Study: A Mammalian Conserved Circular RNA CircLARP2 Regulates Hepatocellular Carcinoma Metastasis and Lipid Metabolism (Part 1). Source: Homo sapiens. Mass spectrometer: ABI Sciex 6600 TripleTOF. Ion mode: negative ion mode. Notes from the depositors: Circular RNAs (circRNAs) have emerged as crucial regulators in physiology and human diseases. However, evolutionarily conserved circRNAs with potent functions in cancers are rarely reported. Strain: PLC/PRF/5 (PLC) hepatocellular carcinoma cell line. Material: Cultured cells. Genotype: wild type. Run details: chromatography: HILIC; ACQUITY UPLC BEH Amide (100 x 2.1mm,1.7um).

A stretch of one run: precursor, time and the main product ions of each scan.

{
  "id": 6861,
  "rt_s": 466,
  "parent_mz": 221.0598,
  "peak_mz": [59.017,78.959,120.011],
  "height": [50,100,25]
}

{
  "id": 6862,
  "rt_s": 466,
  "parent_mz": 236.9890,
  "peak_mz": [43.001,71.016,78.956,114.994,120.979,138.984,174.962],
  "height": [100,25,12,12,25,25,12]
}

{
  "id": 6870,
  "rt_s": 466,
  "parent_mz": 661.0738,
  "peak_mz": [199.004,300.052,346.056,439.972,527.064,540.049,625.047,643.048,652.080,661.071],
  "height": [14,43,18,14,18,18,100,84,18,76]
}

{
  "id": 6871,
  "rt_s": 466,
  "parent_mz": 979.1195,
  "peak_mz": [300.033,300.050,300.060,313.049,323.032,625.047,634.061,650.062,661.071,979.114],
  "height": [1,2,2,1,1,2,2,6,2,100]
}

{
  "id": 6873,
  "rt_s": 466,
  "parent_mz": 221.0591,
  "peak_mz": [78.961,120.011],
  "height": [100,33]
}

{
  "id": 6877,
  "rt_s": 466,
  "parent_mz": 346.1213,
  "peak_mz": [78.959,88.041,96.969,128.036,134.048,138.979,150.977,155.086,192.996,199.073],
  "height": [100,3,30,12,16,3,3,3,3,5]
}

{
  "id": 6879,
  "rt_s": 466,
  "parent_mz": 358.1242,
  "peak_mz": [74.025,78.959,80.972,96.011,96.972,114.058,128.032,143.046,146.054,225.087],
  "height": [50,50,50,50,100,50,100,75,75,75]
}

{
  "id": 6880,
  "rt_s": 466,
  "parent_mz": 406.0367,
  "peak_mz": [78.959,96.970,122.967,187.086,216.079,218.029,218.093,225.079,230.096,274.078],
  "height": [100,72,11,22,34,11,11,11,78,22]
}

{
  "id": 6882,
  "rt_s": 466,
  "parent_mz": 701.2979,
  "peak_mz": [96.970,169.021,259.006,300.043,323.024,383.184,512.208,512.227,683.274,701.297],
  "height": [5,3,3,5,25,5,8,13,8,100]
}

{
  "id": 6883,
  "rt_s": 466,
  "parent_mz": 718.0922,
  "peak_mz": [150.981,239.064,259.026,273.065,346.056,371.028,498.035,498.057,701.301,718.085],
  "height": [7,3,3,3,10,24,10,7,21,100]
}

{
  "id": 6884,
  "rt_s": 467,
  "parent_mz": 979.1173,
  "peak_mz": [259.017,300.040,305.006,371.028,384.974,650.083,701.297,718.081,844.055,979.105],
  "height": [1,1,1,3,1,3,3,4,3,100]
}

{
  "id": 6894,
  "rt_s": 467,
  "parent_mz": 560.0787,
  "peak_mz": [78.959,96.974,168.988,198.998,259.022,300.050,301.041],
  "height": [7,26,4,8,32,100,3]
}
